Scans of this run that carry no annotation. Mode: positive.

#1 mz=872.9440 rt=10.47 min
Ion m/z	203.1801	261.2188	287.2372	313.2727	339.2914	549.4835	551.5020	571.4693	573.4869	575.5013	577.5162	599.5009	601.5187	603.5312	605.5461	837.7242	854.8462	855.7393
Rel. Int.	3	4	4	8	4	4	54	3	33	82	36	100	18	7	5	3	2	36

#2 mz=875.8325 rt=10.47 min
Ion m/z	239.2374	263.2376	264.2408	265.2533	313.2737	339.2903	574.4892	575.5002	576.5037	577.5156	578.5186	601.5161	602.5197	603.5358	604.5350	840.7503	858.7592	872.9750
Rel. Int.	2	8	3	4	4	3	4	74	89	70	85	74	100	12	27	7	44	7

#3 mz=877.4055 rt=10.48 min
Ion m/z	263.2370	264.2415	265.2508	575.5020	576.5063	577.5110	578.5204	579.5245	580.5240	601.5170	602.5215	603.5247	604.5302	605.5391	841.7580	859.7573	860.7671	873.9814
Rel. Int.	2	2	2	21	73	100	78	73	12	18	68	91	20	8	2	17	4	2

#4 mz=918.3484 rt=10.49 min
Ion m/z	612.8852	613.8894	614.8968	918.3469
Rel. Int.	17	100	16	84

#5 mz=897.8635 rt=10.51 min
Ion m/z	265.2470	563.4974	565.5181	575.5007	576.5015	577.5132	589.5154	591.5353	598.5804	598.6061	600.5028	600.6095	603.5298	615.6138	703.5889	880.7275	880.8170	897.8501
Rel. Int.	10	100	43	39	7	66	95	20	14	18	15	20	59	7	7	10	20	52

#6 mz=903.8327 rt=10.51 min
Ion m/z	577.5129	578.5190	579.5265	580.5266	600.5038	601.5098	602.5195	603.5251	604.5298	605.5396	606.5439	608.5561	628.5375	629.5394	630.5439	868.7731	886.7805	900.8989
Rel. Int.	4	6	6	4	7	25	61	95	100	62	48	3	4	7	8	4	37	3

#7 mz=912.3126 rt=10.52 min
Ion m/z	264.2706	269.2217	591.5300	602.5065	603.5325	604.5110	604.5388	606.8433	607.8536	608.8582	609.8649	610.8725	611.8777	612.8828	613.8795	614.6249	894.8655	912.3126
Rel. Int.	1	1	2	1	2	1	2	3	17	22	20	14	10	7	2	1	2	100

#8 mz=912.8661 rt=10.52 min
Ion m/z	264.2678	269.2256	287.2368	589.5186	591.5340	599.5013	603.5306	608.8600	609.8641	612.6056	613.5156	614.6230	615.5303	625.5148	630.6183	639.5312	894.8600	895.7723
Rel. Int.	11	3	4	6	53	3	4	3	3	3	13	13	5	13	4	4	100	14

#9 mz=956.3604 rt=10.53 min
Ion m/z	59.0638	100.1139	576.5145	577.5078	578.5383	601.4824	605.5407	656.5236	671.4831	762.5974	920.8641	923.3206	938.8118	938.8659	938.9026	939.7896	956.3551
Rel. Int.	5	1	1	1	1	2	1	1	2	2	3	4	3	1	1	2	100

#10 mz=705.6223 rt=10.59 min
Ion m/z	59.0615	147.1194	175.1497	184.0752	189.1635	201.1639	203.1796	215.1826	229.1908	233.2248	243.2105	257.2265	259.2407	273.2580	287.2797	369.3511	687.4664	705.6251
Rel. Int.	13	4	6	23	6	6	4	15	9	5	25	7	12	12	16	100	8	49

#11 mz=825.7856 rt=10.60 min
Ion m/z	523.4713	524.4729	551.5012	552.5052	579.5305	580.5349
Rel. Int.	5	9	49	100	3	9

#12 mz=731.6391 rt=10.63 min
Ion m/z	59.0617	59.0871	184.0709	195.0339	731.6365
Rel. Int.	24	1	10	3	100

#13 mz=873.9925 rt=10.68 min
Ion m/z	252.2645	573.4939	574.4848	574.5939	575.5090	576.5016	577.5148	578.5333	594.6434	599.4984	600.5066	600.6038	601.5192	602.5289	838.7083	856.7282	856.7532	856.8588
Rel. Int.	8	17	39	54	60	100	12	13	7	59	94	20	38	48	8	9	47	39

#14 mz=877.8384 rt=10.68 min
Ion m/z	265.2527	575.5018	576.5063	577.5164	578.5193	579.5323	580.5360	603.5330	604.5359	606.5503	860.7753	874.9781
Rel. Int.	3	9	17	74	100	7	14	53	83	4	9	4

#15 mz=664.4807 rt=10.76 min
Ion m/z	147.1166	161.1369	243.2091	287.2748	367.3360	369.3492	604.0703	608.4001	611.3993	611.4255	647.5429
Rel. Int.	2	5	5	5	11	100	4	4	3	4	23

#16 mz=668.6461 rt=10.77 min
Ion m/z	147.1164	161.1321	369.3514	370.3554	371.3586
Rel. Int.	2	2	38	100	68

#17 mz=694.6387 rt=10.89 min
Ion m/z	161.1339	229.1977	369.3529	370.3561	371.3590	579.5327	694.6418
Rel. Int.	4	2	54	100	72	9	85

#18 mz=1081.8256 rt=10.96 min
Ion m/z	116.9676	184.0691	195.0358	369.3522	370.3581	371.3457	1004.7608	1021.9587	1081.8344
Rel. Int.	4	4	69	7	7	3	2	3	100

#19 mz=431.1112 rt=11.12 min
Ion m/z	116.9684	134.9793	195.0356	237.0824	431.1124
Rel. Int.	14	3	63	100	10

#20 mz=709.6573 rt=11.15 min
Ion m/z	59.0630	116.9688	195.0454	237.0798	253.0928	384.3608	515.2255	515.2607	634.4298	668.2557	709.6485
Rel. Int.	48	6	2	8	2	2	3	3	13	13	100

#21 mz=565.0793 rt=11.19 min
Ion m/z	116.9686	195.0358	310.9999	329.0084	353.0467	371.0528	565.0781
Rel. Int.	2	23	6	12	2	100	10

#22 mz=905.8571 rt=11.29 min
Ion m/z	59.0630	370.3399	578.5142	589.5665	603.5336	603.5471	604.5423	604.6628	605.5234	605.5483	606.5231	606.5527	607.5963	631.5524	632.5583	632.5885	888.8229	905.8537
Rel. Int.	4	2	2	1	5	6	19	2	1	9	2	27	2	3	3	2	6	100

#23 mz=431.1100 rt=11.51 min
Ion m/z	116.9678	134.9787	195.0357	237.0830	431.1118
Rel. Int.	14	3	61	100	10

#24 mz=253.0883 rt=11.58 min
Ion m/z	59.0632	88.9373	116.9683	134.9785	152.9895	195.0363	253.0894
Rel. Int.	42	2	61	5	2	100	12

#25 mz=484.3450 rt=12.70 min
Ion m/z	101.0609	195.0344	467.3171	467.4345	484.3485
Rel. Int.	18	5	42	6	100

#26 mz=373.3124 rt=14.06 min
Ion m/z	59.0625	107.9687	116.9685	118.9677	195.0339	196.0389	217.0213	245.2322	247.2353	255.0029	263.2387	271.9377	315.0587	356.1092	356.2115	373.3101
Rel. Int.	42	1	9	3	27	7	11	4	2	21	18	6	28	49	10	100

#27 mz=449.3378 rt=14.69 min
Ion m/z	59.0633	116.9658	195.0370	196.0402	197.0409	238.9947	254.9730	255.0982	318.9867	386.3495
Rel. Int.	100	6	45	16	8	7	24	9	13	3

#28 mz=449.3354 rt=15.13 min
Ion m/z	59.0631	116.9682	128.9522	195.0364	196.0381	213.1065	217.0182	232.9916	238.9943	254.9716	255.1029	255.1142	318.9895	414.2952	449.3398
Rel. Int.	57	6	3	28	1	3	3	1	8	15	1	3	3	5	100

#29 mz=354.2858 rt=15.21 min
Ion m/z	57.0366	59.0513	87.0439	103.0756	117.0925	119.0723	148.8889	175.1314	184.9805	195.0366	233.9870	292.9990	293.9987	309.2319	312.9690	319.2652	337.2202	354.2845
Rel. Int.	4	12	7	20	5	3	4	19	3	7	4	5	15	11	10	6	32	100

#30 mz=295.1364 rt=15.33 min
Ion m/z	116.9680	134.9781	195.0356	237.0826	295.1382
Rel. Int.	41	5	78	100	4

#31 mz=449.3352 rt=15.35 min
Ion m/z	59.0633	59.0885	116.9636	195.0355	195.0470	196.0363	232.9681	254.9773	272.9861	284.9692	329.0010	345.0154	361.0359	362.8913	388.9445	388.9859	389.0151	389.1706
Rel. Int.	100	7	8	35	14	16	25	8	10	6	9	14	7	14	11	7	15	11

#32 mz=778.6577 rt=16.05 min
Ion m/z	209.0028	221.0491	237.0418	461.3010	473.3239	491.3448	743.6161	760.6412	761.6290	778.6574
Rel. Int.	4	9	7	3	16	13	100	4	31	86

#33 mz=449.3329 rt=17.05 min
Ion m/z	59.0626	116.9696	195.0348	195.0470	196.0421	197.0372	238.9974	254.9736
Rel. Int.	100	10	18	11	15	2	12	15

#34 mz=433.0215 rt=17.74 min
Ion m/z	116.9656	195.0350	196.0367	197.0383	217.0190	221.0056	237.0831	238.0898	238.9990	239.0871	263.0538	268.9937	303.0123	345.0511	433.0250
Rel. Int.	2	19	5	3	12	5	3	5	100	17	11	9	6	10	39

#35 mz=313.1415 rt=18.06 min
Ion m/z	91.0555	118.0867	119.0890	149.0238	205.0850
Rel. Int.	69	21	19	100	17

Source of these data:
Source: Homo sapiens
Sample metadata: time: 3 months; treatment: aromatase inhibitor therapy; clinical group: no significant arthralgia, stayed on therapy; method: positive mode; material: serum
Data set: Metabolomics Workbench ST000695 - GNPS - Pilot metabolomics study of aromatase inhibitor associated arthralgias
